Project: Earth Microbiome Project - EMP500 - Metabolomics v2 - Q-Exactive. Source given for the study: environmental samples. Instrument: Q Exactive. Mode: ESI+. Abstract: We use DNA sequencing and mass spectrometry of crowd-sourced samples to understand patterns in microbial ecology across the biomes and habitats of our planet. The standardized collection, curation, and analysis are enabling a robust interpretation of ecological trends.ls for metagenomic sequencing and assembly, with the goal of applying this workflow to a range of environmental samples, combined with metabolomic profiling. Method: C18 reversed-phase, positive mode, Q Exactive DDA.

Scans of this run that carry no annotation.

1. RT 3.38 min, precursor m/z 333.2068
Ion m/z,Relative intensity
67.0546,31.0
70.0654,29.5
79.0544,32.1
81.0700,48.9
84.0809,53.3
86.0964,44.5
91.0542,33.6
93.0699,46.1
95.0491,32.1
95.0854,37.6
105.0699,33.3
109.0649,44.2
109.1013,38.0
110.0714,29.8
119.0856,31.8
297.1841,46.4
315.1955,63.8
333.2068,100.0

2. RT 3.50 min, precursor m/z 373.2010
Ion m/z,Relative intensity
70.0655,62.1
79.0544,57.8
81.0700,46.9
84.0809,50.5
86.0965,68.4
91.0542,41.4
93.0699,40.5
95.0491,37.3
105.0698,39.2
107.0492,60.4
109.0648,66.7
110.0713,34.8
117.0698,41.5
131.0855,38.7
135.0805,41.4
188.0708,78.8
355.1909,49.4
373.2024,100.0

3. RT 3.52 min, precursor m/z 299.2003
Ion m/z,Relative intensity
81.0699,11.9
84.0810,15.6
86.0965,18.1
95.0491,13.3
104.1070,15.6
109.1012,17.6
110.0714,12.7
119.0854,11.6
129.0699,12.7
143.0858,12.6
157.1011,14.1
169.1009,11.6
171.1164,14.6
184.0732,15.3
197.1327,12.4
211.1481,14.6
281.1894,14.6
299.1997,100.0

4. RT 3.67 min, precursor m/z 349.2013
Ion m/z,Relative intensity
81.0701,47.1
83.0493,22.9
93.0699,26.6
95.0492,26.7
95.0855,28.9
105.0699,21.8
109.0648,42.9
109.1012,22.4
111.0440,38.7
115.0389,29.8
119.0855,22.7
121.0648,23.2
121.1012,32.6
133.1013,22.1
137.0455,44.9
313.1793,25.9
331.1894,43.8
349.2000,100.0

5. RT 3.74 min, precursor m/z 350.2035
Ion m/z,Relative intensity
69.0703,49.9
70.0655,77.7
72.0810,45.1
81.0700,80.3
83.0492,55.2
84.0808,82.9
86.0965,100.0
91.0541,42.2
93.0698,65.1
95.0492,51.9
95.0854,62.7
109.0646,56.3
109.1010,58.2
110.0708,74.6
115.0391,47.5
156.0770,44.1
314.1821,47.6
332.1903,61.0

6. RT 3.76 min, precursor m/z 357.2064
Ion m/z,Relative intensity
79.0544,49.0
81.0701,46.5
84.0809,31.6
91.0543,36.5
93.0698,40.1
95.0492,28.5
105.0699,38.3
107.0492,38.5
109.0647,48.1
117.0697,35.1
119.0855,31.7
129.0698,30.5
131.0855,43.9
143.0856,33.1
147.0803,30.8
161.0961,30.7
339.1955,61.1
357.2065,100.0

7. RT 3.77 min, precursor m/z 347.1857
Ion m/z,Relative intensity
70.0654,27.8
79.0545,24.1
81.0700,37.7
84.0809,37.7
86.0965,22.6
91.0542,25.1
93.0699,32.5
95.0493,21.8
105.0700,22.2
107.0491,25.3
109.0648,46.7
121.0649,37.2
161.0962,26.8
173.0959,21.8
203.1064,22.4
311.1641,26.6
329.1742,40.9
347.1847,100.0

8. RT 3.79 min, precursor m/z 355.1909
Ion m/z,Relative intensity
69.0702,28.7
70.0654,31.4
79.0544,40.5
81.0701,35.6
84.0809,42.2
86.0966,45.8
91.0541,39.0
93.0700,39.9
95.0491,33.5
105.0699,32.7
107.0491,33.1
109.0648,47.0
110.0713,29.3
129.0696,31.4
131.0858,28.5
133.0647,28.4
337.1794,53.5
355.1906,100.0

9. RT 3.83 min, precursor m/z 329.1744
Ion m/z,Relative intensity
70.0654,37.8
79.0544,38.5
81.0700,36.2
84.0810,40.2
86.0965,30.6
91.0543,34.0
93.0699,32.6
107.0490,37.9
109.0647,43.0
110.0713,44.3
121.0648,54.3
131.0854,38.4
143.0855,32.0
147.0804,42.8
149.0596,33.9
199.1118,38.6
311.1648,64.1
329.1752,100.0

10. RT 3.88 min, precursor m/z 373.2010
Ion m/z,Relative intensity
67.0545,25.1
79.0544,35.1
81.0701,43.3
84.0809,22.8
86.0965,46.8
91.0542,32.4
93.0699,32.9
95.0491,25.1
105.0698,29.4
107.0491,36.4
109.0648,48.3
117.0698,28.6
121.0647,25.1
135.0802,22.9
137.0456,24.8
147.0803,24.9
355.1898,34.1
373.1983,100.0

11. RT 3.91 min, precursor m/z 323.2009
Ion m/z,Relative intensity
79.0545,12.7
81.0701,17.5
84.0809,14.5
93.0699,12.9
95.0856,13.9
105.0701,11.8
109.0648,11.5
129.0699,12.0
131.0855,11.3
157.1010,11.1
169.1012,11.7
181.1012,16.3
195.1169,13.8
209.1325,12.9
221.1323,11.0
263.1794,12.0
305.1898,20.8
323.2024,100.0

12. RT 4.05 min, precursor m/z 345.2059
Ion m/z,Relative intensity
67.0546,64.7
69.0702,51.6
79.0545,57.3
81.0700,100.0
84.0810,58.1
86.0965,52.0
91.0542,56.3
93.0699,76.8
95.0855,54.3
105.0700,71.5
109.0647,57.2
117.0698,51.1
119.0855,50.9
129.0698,46.7
131.0856,78.5
137.0458,67.8
327.2292,58.7
345.2093,49.8

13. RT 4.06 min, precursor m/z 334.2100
Ion m/z,Relative intensity
67.0547,19.2
69.0703,24.3
70.0654,21.0
79.0544,23.8
81.0701,35.1
84.0809,19.5
86.0965,44.5
91.0544,22.6
93.0700,28.1
95.0492,19.8
95.0856,21.7
105.0701,18.9
109.0648,32.1
109.1012,39.0
119.0857,25.4
137.0459,45.7
316.1978,33.3
334.2068,100.0

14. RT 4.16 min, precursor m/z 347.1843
Ion m/z,Relative intensity
79.0544,15.5
81.0700,25.8
91.0543,14.1
93.0699,17.8
95.0855,13.9
105.0699,16.9
107.0491,14.7
109.0648,28.2
109.1012,13.7
117.0700,11.7
119.0856,13.3
121.0649,13.0
131.0857,12.9
135.0804,11.7
147.0806,12.3
161.0961,13.9
329.1740,23.0
347.1838,100.0

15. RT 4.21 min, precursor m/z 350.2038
Ion m/z,Relative intensity
67.0545,48.5
70.0655,53.9
79.0544,60.6
81.0700,71.8
83.0495,43.7
86.0965,64.8
91.0543,43.9
93.0699,73.6
95.0491,63.9
95.0855,50.6
105.0697,50.8
107.0492,51.1
109.0648,57.5
109.1013,49.2
121.0648,72.4
131.0855,43.9
332.1860,52.1
332.2257,100.0

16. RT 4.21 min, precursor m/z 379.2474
Ion m/z,Relative intensity
67.0545,57.6
69.0702,61.6
79.0544,55.0
81.0701,100.0
83.0857,49.2
91.0542,71.0
93.0699,71.0
95.0491,85.2
95.0855,82.8
105.0700,79.7
107.0856,52.8
109.0648,63.3
117.0699,47.1
119.0854,73.7
123.0804,69.9
131.0856,60.4
133.1011,50.4
163.1120,60.3

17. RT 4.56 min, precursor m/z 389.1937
Ion m/z,Relative intensity
69.0702,8.6
79.0544,12.4
81.0700,14.1
91.0542,10.2
93.0699,13.9
95.0855,8.3
105.0700,11.0
107.0491,9.1
109.0648,15.1
117.0697,9.7
119.0856,10.6
121.0648,7.7
131.0856,10.5
133.0648,8.4
147.0806,7.7
197.0421,10.3
371.1826,8.2
389.1935,100.0

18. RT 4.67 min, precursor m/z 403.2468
Ion m/z,Relative intensity
67.0546,9.2
79.0543,10.3
81.0699,15.3
91.0543,10.0
93.0699,12.5
95.0854,9.1
105.0699,11.4
107.0491,10.6
109.0647,10.8
117.0699,9.7
119.0855,9.8
121.0648,9.0
131.0854,13.7
147.0804,9.4
159.0806,7.9
161.0959,8.7
385.2385,18.0
403.2471,100.0

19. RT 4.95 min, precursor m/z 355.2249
Ion m/z,Relative intensity
79.0544,40.0
81.0700,61.5
93.0699,33.5
98.0600,31.5
105.0699,34.6
109.0648,64.8
117.0698,35.0
119.0855,36.4
124.0757,60.6
129.0698,34.9
131.0855,41.7
143.0856,32.8
157.1012,37.3
159.1169,64.5
185.1324,76.4
323.2002,52.5
337.1782,32.0
355.2289,100.0

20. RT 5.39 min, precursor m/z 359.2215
Ion m/z,Relative intensity
67.0546,40.9
79.0544,53.3
81.0700,52.9
91.0542,42.5
93.0699,54.7
95.0855,45.5
105.0699,48.6
107.0491,43.9
117.0698,45.5
119.0855,51.4
131.0855,60.8
133.1011,40.6
145.1011,41.0
157.1012,51.2
171.1168,43.2
327.2318,50.5
341.2477,55.5
359.2195,100.0

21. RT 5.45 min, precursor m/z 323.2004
Ion m/z,Relative intensity
67.0545,13.0
79.0544,12.5
81.0700,20.6
93.0699,17.6
95.0855,21.9
105.0698,13.8
107.0856,11.5
109.0648,11.5
119.0855,11.2
123.0804,20.9
131.0856,12.7
171.1167,11.8
181.1009,11.8
195.1167,12.3
209.1325,12.5
263.1773,13.0
305.1862,21.9
323.1980,100.0

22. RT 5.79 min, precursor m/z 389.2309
Ion m/z,Relative intensity
67.0546,10.7
79.0544,12.7
81.0700,13.1
91.0542,9.5
93.0699,13.7
95.0855,13.2
105.0699,10.9
107.0490,7.6
107.0856,8.6
109.0649,9.8
119.0854,10.4
121.0648,11.4
129.0699,7.2
131.0855,9.2
133.1012,8.6
145.1010,7.0
259.1307,14.9
389.2297,100.0

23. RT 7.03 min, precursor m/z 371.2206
Ion m/z,Relative intensity
67.0546,17.6
79.0544,17.8
81.0701,19.5
91.0542,16.2
93.0699,20.2
97.0648,21.0
105.0699,16.9
107.0857,14.6
117.0698,18.2
119.0855,18.3
131.0854,21.2
143.0855,15.2
145.1011,16.4
169.1012,18.0
171.1169,14.8
307.2057,15.9
325.2160,24.2
371.2190,100.0

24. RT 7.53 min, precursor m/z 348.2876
Ion m/z,Relative intensity
67.0546,3.8
69.0701,2.6
79.0543,2.7
81.0700,2.9
85.0649,3.3
93.0699,3.9
95.0857,3.8
97.0651,2.5
105.0700,2.9
107.0856,3.3
109.0648,3.6
109.1015,2.9
121.1011,2.9
135.0804,5.0
147.1166,2.6
178.1302,2.6
179.1431,4.3
348.2884,100.0

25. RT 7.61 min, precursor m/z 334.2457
Ion m/z,Relative intensity
67.0545,12.6
69.0702,13.7
79.0545,10.9
81.0337,10.9
81.0700,20.7
91.0543,10.7
93.0699,16.6
95.0491,9.9
95.0856,10.6
105.0699,9.3
107.0856,9.6
109.1011,11.3
119.0857,9.2
133.1014,9.7
151.1117,15.2
152.1149,11.0
302.2193,15.2
334.2432,100.0

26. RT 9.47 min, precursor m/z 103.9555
Ion m/z,Relative intensity
58.0656,20.7
60.0812,89.9
62.9294,100.0

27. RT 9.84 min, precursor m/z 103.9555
Ion m/z,Relative intensity
58.0658,4.3
59.0784,3.4
60.0813,36.7
62.9295,100.0

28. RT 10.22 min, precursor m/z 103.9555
Ion m/z,Relative intensity
58.0656,3.9
60.0812,29.9
62.9295,100.0
86.8640,2.2

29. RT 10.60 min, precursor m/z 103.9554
Ion m/z,Relative intensity
58.0655,6.9
60.0812,37.7
62.9295,100.0

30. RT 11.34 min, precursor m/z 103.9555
Ion m/z,Relative intensity
60.0812,8.8
62.9295,100.0

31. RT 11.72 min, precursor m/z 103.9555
Ion m/z,Relative intensity
60.0813,13.7
62.9295,100.0

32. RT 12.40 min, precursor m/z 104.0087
Ion m/z,Relative intensity
58.0656,15.8
60.9869,5.4
62.9295,7.6
78.9972,14.9
97.0076,100.0
99.0033,6.5
